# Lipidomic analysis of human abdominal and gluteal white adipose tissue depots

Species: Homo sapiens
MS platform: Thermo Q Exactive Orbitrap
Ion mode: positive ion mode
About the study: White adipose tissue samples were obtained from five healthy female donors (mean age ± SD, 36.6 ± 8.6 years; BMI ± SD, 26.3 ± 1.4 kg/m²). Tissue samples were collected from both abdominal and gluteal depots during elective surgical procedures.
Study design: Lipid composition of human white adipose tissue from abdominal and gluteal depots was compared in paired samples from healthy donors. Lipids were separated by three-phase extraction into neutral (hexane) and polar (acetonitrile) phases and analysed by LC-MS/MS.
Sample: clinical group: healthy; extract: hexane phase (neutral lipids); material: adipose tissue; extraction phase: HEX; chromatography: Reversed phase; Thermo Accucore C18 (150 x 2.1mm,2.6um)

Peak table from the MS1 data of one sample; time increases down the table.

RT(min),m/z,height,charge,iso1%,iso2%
13.71,536.1669,8.0e4,-,-,-
13.76,997.3128,3.2e5,1,86,-
13.76,996.3120,3.2e5,-,-,-
13.76,508.5102,2.5e5,-,-,-
13.76,630.6201,2.3e5,-,-,-
13.76,936.8249,2.3e5,-,-,-
13.76,579.5842,1.3e5,-,-,-
13.76,255.1598,1.1e5,-,-,-
13.76,259.1911,1.1e5,-,-,-
13.76,375.3224,9.6e4,-,-,-
13.76,315.2537,9.5e4,-,-,-
13.76,642.5341,8.2e4,-,-,-
13.80,708.6141,1.4e6,1,49,12
13.80,272.2590,8.6e5,1,17,-
13.80,701.5133,8.4e5,1,47,21
13.80,371.3165,7.5e5,-,-,-
13.80,419.3165,5.6e5,1,26,-
13.80,675.4977,5.1e5,1,47,-
13.80,626.5735,3.9e5,-,-,-
13.80,411.3996,3.7e5,-,-,-
13.80,780.6726,3.5e5,1,54,-
13.80,806.6885,3.4e5,1,50,-
13.80,341.3058,2.9e5,-,-,-
13.80,428.4263,2.8e5,-,-,-
13.80,752.6412,2.3e5,-,-,-
13.80,778.6572,1.6e5,-,-,-
13.80,754.6560,1.4e5,-,-,-
13.80,531.4098,1.3e5,-,-,-
13.80,433.3327,1.1e5,-,-,-
13.80,411.1732,1.1e5,-,-,-
13.80,750.6262,1.1e5,-,-,-
13.80,459.3034,1.1e5,-,-,-
13.80,425.3662,8.4e4,-,-,-
13.80,363.2535,8.1e4,-,-,-
13.80,432.3332,7.1e4,-,-,-
13.85,646.6153,8.5e5,1,44,-
13.85,481.4744,3.6e5,-,-,-
13.85,832.7049,3.3e5,1,55,-
13.85,642.5684,3.3e5,-,-,-
13.85,631.5293,2.6e5,1,43,-
